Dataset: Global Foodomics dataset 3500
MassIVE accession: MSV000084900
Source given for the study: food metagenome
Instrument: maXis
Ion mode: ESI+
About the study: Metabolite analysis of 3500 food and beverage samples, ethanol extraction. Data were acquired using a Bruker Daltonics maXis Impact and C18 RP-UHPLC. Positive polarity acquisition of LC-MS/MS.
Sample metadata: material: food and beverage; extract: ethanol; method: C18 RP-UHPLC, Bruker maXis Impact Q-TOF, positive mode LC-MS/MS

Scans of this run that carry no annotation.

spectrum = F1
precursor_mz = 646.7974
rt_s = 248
ProductMz	rel. int.
457.2057	426
457.7080	206
512.2427	130
526.7557	476
527.2573	298
527.7592	121
535.7610	999
536.2627	599
536.7642	220
556.7662	134
557.2678	86
565.7706	245
566.2729	164
592.3848	74
616.7871	512
617.2886	362
617.7906	143
646.7976	461
END

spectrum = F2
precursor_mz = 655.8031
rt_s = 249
ProductMz	rel. int.
255.2106	102
273.2217	304
274.2248	86
383.2950	216
384.2980	99
412.3216	326
413.3236	161
430.3322	395
431.3351	215
472.3412	152
535.7608	109
592.3849	999
593.3878	611
594.3926	146
627.7770	108
628.2811	99
652.4056	702
653.4093	523
END

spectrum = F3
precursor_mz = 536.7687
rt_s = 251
ProductMz	rel. int.
85.0287	34
112.0753	36
145.0486	55
147.1160	47
161.1322	251
255.2113	102
273.2206	48
414.3377	76
432.3452	47
457.2057	999
457.7071	505
458.2083	166
526.7517	39
527.7634	982
528.2637	586
528.7648	182
529.2681	50
536.7683	112
END

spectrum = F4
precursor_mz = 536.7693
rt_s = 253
ProductMz	rel. int.
97.0283	49
112.0775	52
133.1025	47
145.0502	51
161.1324	241
255.2094	72
273.2229	73
448.3460	59
457.2064	939
457.7076	515
458.2087	122
462.2445	49
470.7520	111
489.7211	66
527.7624	999
528.2661	608
528.7682	116
536.7671	105
END

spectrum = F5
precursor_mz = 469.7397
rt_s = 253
ProductMz	rel. int.
85.0296	28
126.1264	30
140.1056	88
141.1113	36
145.0522	31
162.1275	390
163.1294	31
166.1209	39
347.0957	56
391.1854	72
452.7364	145
453.2358	67
460.7333	120
461.2337	78
461.7425	999
462.2438	424
462.7455	119
469.7397	138
END

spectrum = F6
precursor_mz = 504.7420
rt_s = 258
ProductMz	rel. int.
161.1334	68
162.1287	184
163.0387	104
201.0066	64
273.2208	82
432.3497	218
433.3506	76
452.7355	78
461.7417	527
462.2439	293
462.7401	99
470.7471	999
471.2496	587
471.7510	226
478.7296	139
479.2351	131
481.7396	298
482.2407	210
END

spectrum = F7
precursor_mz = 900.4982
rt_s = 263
ProductMz	rel. int.
145.0486	39
167.0330	27
255.2117	68
303.0530	53
396.3289	34
414.3410	53
900.4943	999
END

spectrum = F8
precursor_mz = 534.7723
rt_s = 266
ProductMz	rel. int.
136.1129	70
138.1288	49
140.1061	112
145.0495	36
161.1339	39
457.2019	297
457.7045	148
458.2096	45
469.2545	38
512.7610	88
524.7558	98
525.2661	49
525.7654	184
526.2685	58
526.7549	176
527.2577	95
527.7634	42
534.7711	999
END

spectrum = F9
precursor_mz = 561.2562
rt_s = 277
ProductMz	rel. int.
161.1325	77
201.0066	48
255.2109	408
256.2139	91
261.0288	78
279.0390	100
285.2574	56
345.0485	80
363.0605	186
381.0709	113
399.3252	74
423.0814	999
424.0854	184
441.0917	413
442.0953	78
471.2229	52
528.2657	76
561.2538	182
END

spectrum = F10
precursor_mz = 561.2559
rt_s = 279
ProductMz	rel. int.
161.1321	73
201.0062	61
255.2108	378
256.2141	77
261.0287	80
279.0373	83
285.2586	49
345.0488	80
363.0618	194
381.0708	98
399.3234	65
423.0812	999
424.0836	161
425.0834	60
441.0914	421
442.0954	63
471.2247	65
561.2565	150
END

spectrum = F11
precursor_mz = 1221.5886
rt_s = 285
ProductMz	rel. int.
129.0559	11
147.0635	11
255.2091	8
273.2228	21
309.1192	13
417.3395	32
418.3383	9
579.3852	8
1106.5515	8
1181.6134	13
1182.5842	9
1183.6147	7
1217.5616	23
1218.5719	48
1219.0881	19
1219.5737	98
1220.0800	12
1221.5890	999
END

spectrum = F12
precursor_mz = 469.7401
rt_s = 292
ProductMz	rel. int.
127.0382	52
140.1064	162
145.0533	81
147.1153	59
175.1102	49
253.1962	60
390.1744	235
412.3189	114
451.7229	65
452.2310	60
452.7305	89
460.7320	583
461.2388	393
461.7424	116
469.7386	999
END

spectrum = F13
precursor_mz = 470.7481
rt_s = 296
ProductMz	rel. int.
126.1260	44
127.0382	38
140.1068	75
142.1211	50
145.1001	43
161.1331	87
180.1369	40
255.2118	54
273.2221	44
347.1006	39
391.1828	226
391.6887	92
414.3348	58
453.2374	54
461.7398	515
462.2428	328
462.7455	85
470.7468	999
END

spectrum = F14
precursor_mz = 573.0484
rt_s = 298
ProductMz	rel. int.
127.0381	100
145.0474	91
164.9728	82
167.0295	77
255.2097	69
271.0413	145
311.0253	67
324.9943	999
326.0021	171
326.9857	94
529.0621	67
530.0602	60
570.1146	63
571.2716	109
573.0463	106
END

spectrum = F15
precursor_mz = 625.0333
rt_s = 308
ProductMz	rel. int.
393.9714	21
475.9934	24
477.9900	44
540.0067	112
558.0178	36
622.0291	999
623.0322	172
END

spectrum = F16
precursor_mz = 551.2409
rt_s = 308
ProductMz	rel. int.
147.1153	89
159.1170	50
173.1314	57
229.1956	180
253.1964	344
254.1989	86
261.0312	92
272.0642	71
279.0393	73
345.0484	51
363.0615	149
381.0727	63
397.3100	94
423.0811	999
424.0829	157
441.0915	434
442.1013	86
551.2379	124
END

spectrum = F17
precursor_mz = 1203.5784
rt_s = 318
ProductMz	rel. int.
1201.5830	20
1203.5760	999
END

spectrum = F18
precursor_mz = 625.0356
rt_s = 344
ProductMz	rel. int.
393.9712	26
455.9875	20
475.9941	25
477.9887	41
540.0062	116
558.0165	36
622.0289	999
623.0316	181
END

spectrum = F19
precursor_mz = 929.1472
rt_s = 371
ProductMz	rel. int.
308.1276	999
309.1326	166
310.1315	52
326.1366	110
644.0070	374
645.0146	89
END

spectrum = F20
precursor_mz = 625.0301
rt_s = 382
ProductMz	rel. int.
393.9705	24
455.9875	21
475.9944	22
477.9902	40
540.0058	110
558.0157	39
622.0289	999
623.0311	167
END

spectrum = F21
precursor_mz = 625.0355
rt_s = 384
ProductMz	rel. int.
393.9704	24
455.9871	21
475.9943	27
477.9890	43
540.0060	111
558.0167	36
622.0287	999
623.0320	173
END

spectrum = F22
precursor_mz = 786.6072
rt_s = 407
ProductMz	rel. int.
184.0736	999
185.0780	84
603.5328	59
605.5472	281
606.5541	100
786.6094	64
END

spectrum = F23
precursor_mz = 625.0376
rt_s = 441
ProductMz	rel. int.
393.9716	22
455.9883	21
475.9949	22
477.9903	38
540.0062	105
558.0164	37
622.0289	999
623.0314	171
END

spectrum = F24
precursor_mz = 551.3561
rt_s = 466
ProductMz	rel. int.
550.6324	295
551.3564	999
551.6308	91
END

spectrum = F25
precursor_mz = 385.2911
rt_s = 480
ProductMz	rel. int.
297.2809	42
324.3249	210
385.2922	999
END

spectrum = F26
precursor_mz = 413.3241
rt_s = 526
ProductMz	rel. int.
90.9770	64
193.0871	72
319.1942	52
337.2012	108
413.3253	999
END

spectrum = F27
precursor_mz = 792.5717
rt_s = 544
ProductMz	rel. int.
86.0975	40
109.1009	34
146.9821	50
184.0732	994
185.0762	78
265.2534	35
267.2700	32
339.2923	41
341.3058	49
352.2843	44
354.3008	29
604.5478	27
605.5511	999
606.5549	426
607.5570	82
613.5151	28
733.5187	23
737.5142	23
END

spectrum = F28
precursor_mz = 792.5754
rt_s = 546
ProductMz	rel. int.
86.0972	28
95.0854	43
109.1007	24
135.1197	29
146.9813	61
184.0729	999
185.0773	79
265.2507	47
267.2699	35
339.2896	30
341.3026	28
352.2836	70
604.5369	36
605.5505	896
606.5532	410
607.5564	109
613.5197	24
792.5854	32
END

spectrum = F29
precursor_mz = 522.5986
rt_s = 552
ProductMz	rel. int.
184.0750	78
343.1730	43
522.5977	999
END

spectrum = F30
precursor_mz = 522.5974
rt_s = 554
ProductMz	rel. int.
184.0734	69
522.5970	999
END
